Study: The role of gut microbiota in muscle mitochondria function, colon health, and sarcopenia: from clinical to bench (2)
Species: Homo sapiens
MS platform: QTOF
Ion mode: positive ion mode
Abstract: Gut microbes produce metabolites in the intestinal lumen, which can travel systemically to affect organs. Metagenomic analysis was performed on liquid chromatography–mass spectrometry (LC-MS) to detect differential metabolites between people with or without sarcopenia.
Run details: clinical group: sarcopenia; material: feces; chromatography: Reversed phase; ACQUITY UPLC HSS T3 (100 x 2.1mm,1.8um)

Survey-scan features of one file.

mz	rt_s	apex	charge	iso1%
405.198	265	5.7e2	-	-
367.209	265	5.2e2	-	-
269.136	265	5.1e2	-	-
227.059	265	4.7e2	-	-
415.352	265	4.3e2	-	-
302.987	265	3.8e2	-	-
195.137	265	3.1e2	-	-
297.168	265	1.0e3	-	-
279.158	265	6.5e2	-	-
502.279	265	4.9e2	-	-
309.168	265	4.1e2	-	-
319.152	266	1.4e3	-	-
261.149	266	1.2e3	-	-
243.138	266	5.2e2	-	-
743.386	266	4.9e2	-	-
297.148	266	3.1e2	-	-
133.065	266	5.9e2	-	-
667.331	266	3.7e2	-	-
609.326	266	3.7e2	-	-
715.328	267	8.7e2	-	-
641.352	267	5.3e2	-	-
484.301	267	4.0e2	-	-
337.165	267	3.9e2	-	-
189.073	267	3.6e2	-	-
232.094	267	2.9e2	-	-
760.460	267	6.3e2	2	82
762.938	267	5.8e2	2	70
321.178	267	4.7e2	-	-
196.097	267	4.4e2	-	-
126.091	267	3.7e2	-	-
158.118	268	1.0e3	-	-
367.219	268	1.0e3	-	-
357.179	268	5.8e2	-	-
575.335	268	5.3e2	-	-
436.269	268	3.7e2	-	-
113.060	268	3.3e2	-	-
539.315	268	5.3e2	-	-
220.127	269	1.4e3	-	-
315.086	269	6.8e2	-	-
355.184	269	4.2e2	-	-
275.109	269	1.2e3	-	-
176.103	269	9.4e2	-	-
163.093	269	5.6e2	-	-
495.281	269	5.1e2	-	-
782.473	269	4.4e2	2	79
135.098	269	4.0e2	-	-
784.950	269	3.9e2	2	74
282.138	270	4.4e2	-	-
306.264	270	6.5e2	-	-
225.148	270	3.8e2	-	-
123.081	270	3.1e2	-	-
406.258	271	7.5e2	-	-
146.060	271	4.5e2	-	-
292.227	271	3.9e2	-	-
314.160	271	6.0e2	-	-
377.144	272	1.4e3	-	-
677.374	272	9.5e2	-	-
307.163	272	7.4e2	-	-
322.238	272	3.2e2	-	-
95.049	272	2.8e2	-	-
420.273	272	9.3e2	-	-
197.117	272	4.0e2	-	-
130.159	273	3.1e2	-	-
113.060	273	4.0e2	-	-
265.142	273	3.9e2	-	-
167.106	273	3.4e2	-	-
337.162	274	4.1e2	-	-
388.175	274	4.0e2	-	-
241.144	274	3.9e2	-	-
330.264	274	5.8e2	-	-
374.289	274	5.7e2	-	-
641.352	274	4.5e2	-	-
95.085	274	4.1e2	-	-
99.044	274	4.0e2	-	-
127.075	274	3.9e2	-	-
362.253	274	2.6e2	-	-
295.153	275	1.3e3	-	-
133.065	275	7.3e2	-	-
333.109	275	6.0e2	-	-
224.092	275	5.6e2	-	-
81.070	275	5.1e2	-	-
312.180	275	4.6e2	-	-
389.144	275	3.7e2	-	-
332.206	275	2.9e2	-	-
291.195	275	4.4e2	-	-
383.204	275	3.8e2	-	-
311.146	275	2.7e2	-	-
101.060	275	2.3e2	-	-
309.206	276	9.5e2	-	-
277.143	276	9.1e2	-	-
196.097	276	5.8e2	-	-
184.097	276	5.3e2	-	-
301.118	276	4.1e2	-	-
371.156	276	3.5e2	-	-
213.148	276	3.1e2	-	-
180.102	276	3.1e2	-	-
235.180	276	2.6e2	-	-
345.178	276	1.3e3	-	-
175.006	276	1.1e3	-	-
377.170	276	8.9e2	-	-
292.227	276	7.4e2	-	-
168.102	276	6.4e2	-	-
357.119	276	4.6e2	-	-
349.176	276	2.7e2	-	-
235.027	277	8.6e2	-	-
333.041	277	6.2e2	-	-
257.009	277	6.0e2	-	-
430.331	277	5.7e2	-	-
94.041	277	4.0e2	-	-
212.129	277	3.7e2	-	-
332.995	277	3.6e2	-	-
349.248	277	1.3e3	1	21
149.060	277	6.7e2	-	-
448.341	277	5.6e2	-	-
369.224	277	5.0e2	-	-
147.081	277	4.6e2	-	-
245.115	277	4.6e2	-	-
301.154	277	3.4e2	-	-
93.069	277	2.7e2	-	-
420.228	278	1.1e3	-	-
151.096	278	8.5e2	-	-
133.086	278	4.5e2	-	-
281.175	278	3.7e2	-	-
224.186	278	3.0e2	-	-
237.109	278	2.8e2	-	-
138.092	278	1.2e3	-	-
202.144	278	1.2e3	-	-
224.126	278	1.1e3	-	-
110.097	278	5.2e2	-	-
267.158	278	3.8e2	-	-
83.086	278	3.8e2	-	-
333.180	278	3.3e2	-	-
126.092	279	5.1e2	-	-
390.285	279	5.0e2	-	-
532.264	279	4.2e2	-	-
339.179	279	3.9e2	-	-
332.205	279	3.0e2	-	-
212.092	280	1.2e3	-	-
194.081	280	6.1e2	-	-
349.284	280	5.9e2	-	-
407.155	280	5.5e2	-	-
221.116	280	3.8e2	-	-
301.118	280	3.8e2	-	-
383.176	280	2.8e2	-	-
179.107	280	2.6e2	-	-
222.111	280	4.4e2	-	-
413.120	281	1.3e3	-	-
303.134	281	7.7e2	-	-
623.342	281	5.2e2	-	-
335.159	281	5.0e2	-	-
365.194	281	4.7e2	-	-
255.159	281	3.5e2	-	-
205.060	281	1.3e3	-	-
136.076	281	1.2e3	-	-
591.316	281	8.1e2	-	-
127.015	281	7.8e2	-	-
155.047	282	1.0e3	-	-
326.211	282	8.7e2	-	-
267.120	284	9.5e2	-	-
209.117	284	6.3e2	-	-
317.152	284	5.2e2	-	-
615.314	284	4.0e2	-	-
319.165	285	1.3e3	-	-
357.142	285	5.7e2	-	-
341.147	285	5.5e2	-	-
647.340	287	8.0e2	-	-
420.274	287	4.8e2	-	-
494.273	287	3.3e2	-	-
375.189	288	6.8e2	-	-
365.145	288	3.5e2	-	-
673.379	288	1.3e3	1	33
679.307	288	1.0e3	-	-
303.170	288	8.5e2	-	-
937.500	288	6.6e2	-	-
168.102	288	5.1e2	-	-
108.081	288	3.7e2	-	-
355.295	290	7.7e2	-	-
383.216	290	3.6e2	-	-
426.295	290	2.6e2	-	-
502.254	290	5.5e2	-	-
352.247	291	4.4e2	-	-
524.235	291	3.8e2	-	-
211.133	291	3.6e2	-	-
113.060	291	3.2e2	-	-
212.128	292	1.1e3	-	-
463.286	292	3.9e2	-	-
334.237	292	3.3e2	-	-
114.948	292	3.0e2	-	-
186.119	293	4.5e2	-	-
267.158	293	3.9e2	-	-
99.044	293	2.7e2	-	-
257.222	293	4.0e2	-	-
221.115	293	2.9e2	-	-
277.140	293	2.8e2	-	-
405.177	294	8.7e2	-	-
337.202	294	3.0e2	-	-
261.101	294	2.9e2	-	-
211.116	294	1.3e3	-	-
345.096	294	4.0e2	-	-
291.195	294	3.4e2	-	-
